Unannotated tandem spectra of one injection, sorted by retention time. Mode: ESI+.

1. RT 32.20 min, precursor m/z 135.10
100.96; 55 / 101.29; 17 / 102.07; 8 / 104.18; 14 / 104.92; 15 / 104.95; 100 / 105.08; 13 / 120.08; 14 / 126.18; 11 / 128.67; 9

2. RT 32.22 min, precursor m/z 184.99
100.96; 100 / 102.94; 11 / 104.93; 14 / 132.54; 8 / 141.07; 4 / 156.08; 3

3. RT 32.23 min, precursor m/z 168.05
100.95; 15 / 103.04; 73 / 105.07; 28 / 105.11; 12 / 105.82; 9 / 105.95; 12 / 120.96; 91 / 121.27; 15 / 128.06; 100 / 131.03; 27 / 131.83; 9 / 142.77; 9 / 143.49; 11 / 146.07; 42 / 149.52; 10 / 158.25; 9 / 160.61; 8 / 162.59; 8

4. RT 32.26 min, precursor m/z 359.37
102.09; 17 / 104.11; 3 / 146.12; 100 / 147.12; 9 / 212.24; 11 / 270.28; 17 / 271.29; 4

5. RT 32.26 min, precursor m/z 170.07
100.05; 6 / 101.95; 100 / 102.07; 8 / 102.97; 16 / 104.97; 21 / 107.11; 8 / 113.97; 17 / 115.06; 19 / 119.87; 14 / 124.22; 6 / 129.88; 7 / 129.97; 17 / 133.03; 8 / 153.14; 9 / 156.65; 17 / 157.00; 8 / 161.09; 7 / 164.62; 6

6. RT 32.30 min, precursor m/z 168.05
100.48; 9 / 100.96; 67 / 110.41; 20 / 112.93; 100 / 114.41; 10 / 119.81; 11 / 129.41; 11 / 133.33; 12 / 143.02; 28 / 145.38; 11 / 152.97; 10 / 154.39; 10 / 160.92; 98

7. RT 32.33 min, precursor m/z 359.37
102.09; 17 / 146.12; 100 / 147.12; 10 / 198.95; 3 / 212.24; 9 / 270.28; 18 / 271.28; 5

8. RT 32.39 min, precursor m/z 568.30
100.05; 100 / 101.05; 16 / 108.96; 6 / 116.87; 12 / 119.04; 5 / 143.07; 5 / 177.01; 6 / 186.95; 6 / 218.06; 6 / 236.90; 8 / 256.89; 7 / 269.85; 5 / 278.91; 9 / 318.86; 5 / 325.84; 6 / 326.53; 8 / 327.01; 6 / 333.30; 5 / 339.77; 6 / 347.81; 7 / 356.84; 5 / 363.33; 7 / 378.82; 8 / 380.89; 9 / 415.43; 11 / 426.78; 7 / 469.24; 6 / 479.29; 7

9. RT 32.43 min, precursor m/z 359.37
102.09; 21 / 103.09; 4 / 146.12; 100 / 147.12; 6 / 212.24; 11 / 214.25; 3 / 255.16; 5 / 270.28; 17 / 271.28; 5

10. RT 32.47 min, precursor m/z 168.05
104.93; 6 / 106.96; 100 / 119.04; 11 / 123.76; 7 / 125.44; 19 / 129.97; 20 / 146.74; 7 / 150.37; 9 / 159.20; 10 / 159.44; 7 / 161.00; 6

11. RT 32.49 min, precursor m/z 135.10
100.71; 7 / 101.18; 8 / 103.85; 7 / 104.96; 100 / 105.04; 7 / 105.11; 7 / 105.25; 16 / 105.95; 11 / 108.08; 44 / 116.20; 11 / 120.08; 74 / 120.21; 7 / 126.27; 7 / 130.79; 8

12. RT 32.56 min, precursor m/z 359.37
101.08; 3 / 102.09; 22 / 146.12; 100 / 147.12; 10 / 164.93; 3 / 198.94; 3 / 204.89; 4 / 212.23; 10 / 213.24; 4 / 270.28; 22 / 271.29; 5

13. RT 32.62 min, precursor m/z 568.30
100.05; 100 / 100.72; 6 / 101.05; 10 / 118.87; 15 / 125.06; 8 / 143.06; 11 / 160.86; 7 / 182.96; 7 / 188.91; 12 / 194.92; 6 / 197.00; 6 / 211.85; 10 / 223.95; 6 / 248.89; 11 / 260.81; 7 / 290.83; 18 / 293.31; 6 / 294.81; 15 / 334.78; 9 / 337.80; 7 / 339.88; 6 / 359.78; 7 / 365.76; 12 / 366.83; 8 / 393.26; 10 / 402.31; 7 / 467.21; 7 / 470.75; 7

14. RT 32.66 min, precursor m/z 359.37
100.07; 4 / 102.09; 19 / 146.12; 100 / 146.97; 3 / 147.12; 18 / 196.93; 3 / 198.95; 4 / 212.24; 15 / 213.24; 5 / 215.97; 4 / 220.86; 3 / 270.28; 32 / 271.28; 6

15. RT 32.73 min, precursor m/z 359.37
102.09; 20 / 146.12; 100 / 147.12; 9 / 212.24; 14 / 270.28; 21 / 271.28; 5

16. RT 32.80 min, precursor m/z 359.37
102.09; 18 / 146.12; 100 / 147.12; 11 / 174.97; 5 / 212.24; 9 / 270.28; 13 / 271.29; 4

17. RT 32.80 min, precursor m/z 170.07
100.97; 90 / 101.21; 7 / 101.66; 12 / 102.96; 6 / 103.41; 8 / 105.03; 100 / 113.30; 6 / 117.45; 12 / 126.94; 52 / 134.91; 17 / 135.63; 7 / 136.53; 15 / 138.64; 9 / 148.37; 8 / 150.23; 7 / 156.50; 7 / 162.21; 7 / 163.79; 10 / 164.63; 7 / 165.65; 8 / 169.70; 7

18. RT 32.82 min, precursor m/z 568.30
100.05; 100 / 101.05; 18 / 116.88; 7 / 138.88; 5 / 143.08; 7 / 170.94; 8 / 192.02; 7 / 209.86; 7 / 218.90; 7 / 258.90; 6 / 266.14; 11 / 273.08; 5 / 292.84; 7 / 315.86; 5 / 324.79; 6 / 325.78; 8 / 331.82; 6 / 368.87; 7 / 373.37; 8 / 377.33; 5 / 388.27; 5 / 401.19; 6 / 403.75; 11 / 407.70; 10 / 419.81; 5 / 442.95; 8 / 452.75; 7 / 470.74; 5

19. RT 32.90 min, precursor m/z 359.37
102.09; 37 / 116.89; 3 / 128.94; 3 / 146.12; 100 / 147.12; 13 / 154.97; 4 / 180.94; 4 / 192.84; 5 / 200.95; 3 / 212.23; 19 / 213.24; 4 / 228.27; 4 / 270.28; 18 / 271.28; 5

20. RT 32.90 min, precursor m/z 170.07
102.43; 16 / 103.38; 8 / 106.75; 8 / 111.09; 66 / 115.05; 100 / 116.05; 60 / 119.00; 68 / 134.90; 37 / 139.30; 9 / 142.89; 10 / 145.40; 8 / 148.64; 9

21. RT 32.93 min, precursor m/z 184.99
100.96; 100 / 101.96; 16 / 102.94; 11 / 104.92; 5 / 137.90; 6 / 148.93; 4

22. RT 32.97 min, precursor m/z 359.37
100.07; 3 / 102.09; 19 / 104.11; 7 / 116.88; 3 / 146.12; 100 / 147.12; 6 / 187.89; 4 / 196.87; 4 / 212.24; 11 / 270.28; 20 / 271.28; 4

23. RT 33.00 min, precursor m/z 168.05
100.95; 100 / 101.97; 95 / 103.86; 6 / 110.70; 18 / 114.38; 7 / 120.95; 20 / 128.70; 8 / 129.96; 70 / 134.47; 8 / 143.12; 7 / 144.15; 22 / 149.49; 10 / 163.29; 7

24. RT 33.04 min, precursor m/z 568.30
100.05; 100 / 101.06; 17 / 118.88; 10 / 120.88; 7 / 146.03; 8 / 184.96; 11 / 221.11; 7 / 271.94; 10 / 272.82; 7 / 289.86; 7 / 292.82; 7 / 319.74; 10 / 330.81; 8 / 333.79; 10 / 339.85; 11 / 348.80; 7 / 353.82; 10 / 362.06; 10 / 375.32; 6 / 391.91; 14 / 400.82; 8 / 410.83; 11 / 411.73; 10 / 415.83; 7 / 441.79; 8 / 493.69; 11 / 494.75; 7 / 556.08; 8

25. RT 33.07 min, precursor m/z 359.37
102.09; 22 / 103.09; 4 / 146.12; 100 / 147.12; 14 / 212.24; 13 / 270.28; 24 / 271.28; 3

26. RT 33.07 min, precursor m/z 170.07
100.91; 26 / 100.95; 97 / 102.09; 9 / 102.68; 9 / 102.96; 37 / 106.73; 8 / 110.84; 12 / 114.98; 76 / 116.99; 8 / 119.05; 41 / 124.95; 100 / 127.79; 11 / 134.05; 12 / 134.45; 8 / 134.75; 9 / 139.91; 11 / 140.40; 7 / 145.84; 10 / 166.96; 16

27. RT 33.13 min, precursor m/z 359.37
102.09; 20 / 146.12; 100 / 147.12; 14 / 212.24; 7 / 270.28; 21

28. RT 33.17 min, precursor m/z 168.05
100.96; 100 / 105.99; 12 / 107.00; 11 / 107.10; 8 / 107.60; 20 / 110.37; 14 / 111.13; 9 / 112.45; 9 / 115.84; 13 / 119.23; 8 / 128.06; 17 / 130.41; 8 / 157.93; 10 / 160.67; 10

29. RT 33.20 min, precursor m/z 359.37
100.07; 3 / 102.09; 21 / 104.11; 6 / 146.12; 100 / 147.12; 14 / 212.24; 9 / 270.28; 20 / 271.28; 9

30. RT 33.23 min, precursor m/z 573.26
100.05; 1 / 136.86; 1 / 156.12; 1 / 172.92; 1 / 175.92; 1 / 202.01; 1 / 238.80; 1 / 252.87; 1 / 253.10; 1 / 271.12; 5 / 272.12; 2 / 294.77; 1 / 301.77; 1 / 315.94; 1 / 319.99; 1 / 324.80; 1 / 325.12; 3 / 333.93; 1 / 343.14; 28 / 344.15; 2 / 359.24; 1 / 472.75; 2 / 485.20; 2 / 501.23; 19 / 502.24; 6 / 573.25; 100 / 573.45; 1 / 573.59; 1

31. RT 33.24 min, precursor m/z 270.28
100.96; 12 / 101.92; 16 / 101.98; 13 / 102.10; 23 / 102.95; 20 / 103.05; 19 / 105.07; 24 / 108.96; 100 / 109.05; 11 / 109.09; 12 / 109.96; 18 / 110.96; 31 / 111.96; 25 / 112.04; 15 / 116.99; 16 / 120.95; 63 / 124.93; 12 / 126.92; 44 / 128.91; 21 / 138.96; 16 / 139.92; 12 / 140.96; 16 / 141.86; 19 / 142.87; 11 / 150.91; 12 / 212.24; 14 / 214.14; 12 / 247.08; 11

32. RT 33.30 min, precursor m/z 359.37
102.09; 19 / 104.11; 3 / 146.12; 100 / 147.12; 11 / 212.24; 9 / 270.28; 19 / 271.29; 5

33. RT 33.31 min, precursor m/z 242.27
100.11; 100 / 100.96; 13 / 101.11; 12 / 102.09; 13 / 102.93; 5 / 116.96; 5 / 128.14; 8 / 142.16; 16 / 143.16; 3

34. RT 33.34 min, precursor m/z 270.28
100.07; 31 / 100.97; 18 / 102.09; 100 / 103.01; 25 / 103.10; 16 / 108.96; 29 / 109.01; 16 / 109.04; 18 / 109.96; 29 / 110.96; 62 / 112.96; 19 / 115.06; 17 / 120.92; 17 / 122.88; 17 / 122.97; 38 / 126.92; 33 / 126.96; 26 / 127.03; 26 / 128.14; 28 / 129.07; 17 / 130.01; 28 / 138.97; 20 / 141.90; 30 / 142.08; 21 / 145.05; 31 / 146.12; 17 / 212.23; 56 / 213.24; 25

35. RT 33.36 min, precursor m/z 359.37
100.08; 3 / 102.09; 25 / 104.11; 4 / 146.12; 100 / 147.12; 9 / 212.24; 12 / 270.28; 21 / 271.28; 6

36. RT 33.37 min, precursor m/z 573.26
117.96; 1 / 216.92; 1 / 253.10; 1 / 271.12; 3 / 325.13; 1 / 343.14; 30 / 344.14; 8 / 345.14; 2 / 429.20; 1 / 457.20; 1 / 485.21; 1 / 501.23; 14 / 502.24; 5 / 503.24; 1 / 573.25; 100 / 573.55; 2

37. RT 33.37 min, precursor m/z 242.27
100.11; 100 / 100.96; 6 / 101.12; 12 / 102.09; 20 / 142.16; 19

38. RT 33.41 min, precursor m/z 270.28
100.08; 46 / 100.11; 15 / 100.97; 19 / 102.09; 100 / 103.10; 23 / 107.04; 25 / 108.07; 14 / 108.96; 32 / 109.01; 25 / 109.97; 32 / 110.96; 18 / 112.99; 19 / 123.06; 32 / 127.00; 13 / 128.98; 16 / 132.95; 13 / 138.86; 21 / 139.13; 25 / 140.91; 32 / 164.00; 14 / 168.09; 21 / 171.09; 24 / 200.12; 27 / 212.24; 67 / 213.23; 20 / 214.10; 13 / 214.25; 40 / 256.20; 13

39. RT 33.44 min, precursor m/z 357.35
100.08; 7 / 102.09; 18 / 146.12; 100 / 147.12; 6 / 212.24; 17 / 270.28; 23 / 271.29; 3

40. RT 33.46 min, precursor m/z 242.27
100.11; 100 / 101.12; 8 / 102.09; 16 / 142.16; 15

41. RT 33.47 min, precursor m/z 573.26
253.10; 2 / 271.12; 4 / 325.13; 1 / 343.14; 29 / 344.14; 6 / 345.14; 1 / 485.20; 2 / 501.23; 12 / 502.24; 4 / 573.26; 100 / 573.54; 2

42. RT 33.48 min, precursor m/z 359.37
102.09; 21 / 104.11; 4 / 146.12; 100 / 147.12; 12 / 212.24; 12 / 213.24; 3 / 270.28; 21 / 271.28; 6

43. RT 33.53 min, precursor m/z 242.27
100.11; 100 / 100.96; 3 / 101.12; 8 / 102.09; 18 / 142.16; 20

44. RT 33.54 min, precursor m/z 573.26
253.11; 1 / 271.12; 4 / 289.13; 1 / 325.13; 2 / 343.14; 29 / 344.14; 5 / 345.14; 1 / 485.20; 1 / 501.23; 13 / 502.24; 4 / 503.24; 1 / 573.26; 100 / 573.55; 2

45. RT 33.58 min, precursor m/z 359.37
102.09; 18 / 146.12; 100 / 147.12; 12 / 212.24; 9 / 270.28; 17 / 271.28; 5

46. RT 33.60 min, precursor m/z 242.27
100.11; 100 / 101.12; 9 / 102.09; 21 / 130.16; 4 / 142.16; 19

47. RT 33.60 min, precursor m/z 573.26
253.11; 1 / 271.12; 4 / 289.13; 1 / 325.13; 1 / 343.14; 29 / 344.14; 5 / 345.14; 1 / 485.20; 2 / 501.23; 13 / 502.23; 4 / 573.26; 100

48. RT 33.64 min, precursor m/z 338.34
100.07; 38 / 102.09; 73 / 102.93; 37 / 104.95; 38 / 106.08; 16 / 107.09; 100 / 109.10; 20 / 116.95; 22 / 118.87; 72 / 120.87; 34 / 121.10; 19 / 121.87; 17 / 122.11; 17 / 122.86; 26 / 127.00; 20 / 130.96; 24 / 134.97; 23 / 135.12; 23 / 136.87; 22 / 138.86; 22 / 139.12; 28 / 147.11; 19 / 150.84; 23 / 158.09; 26 / 168.88; 18 / 170.99; 20 / 197.13; 18 / 214.98; 17

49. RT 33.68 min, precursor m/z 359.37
100.08; 4 / 102.09; 20 / 104.11; 3 / 146.12; 100 / 147.12; 8 / 212.24; 11 / 270.28; 23 / 271.28; 3

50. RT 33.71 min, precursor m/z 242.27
100.11; 100 / 101.12; 11 / 102.09; 20 / 128.14; 4 / 130.16; 3 / 142.16; 19

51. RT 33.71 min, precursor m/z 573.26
271.12; 4 / 288.30; 1 / 325.13; 2 / 343.14; 33 / 344.14; 5 / 485.20; 2 / 501.23; 12 / 502.24; 3 / 573.26; 100 / 573.55; 2

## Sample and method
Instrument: 6530 QTOF/MS
Run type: blank
Data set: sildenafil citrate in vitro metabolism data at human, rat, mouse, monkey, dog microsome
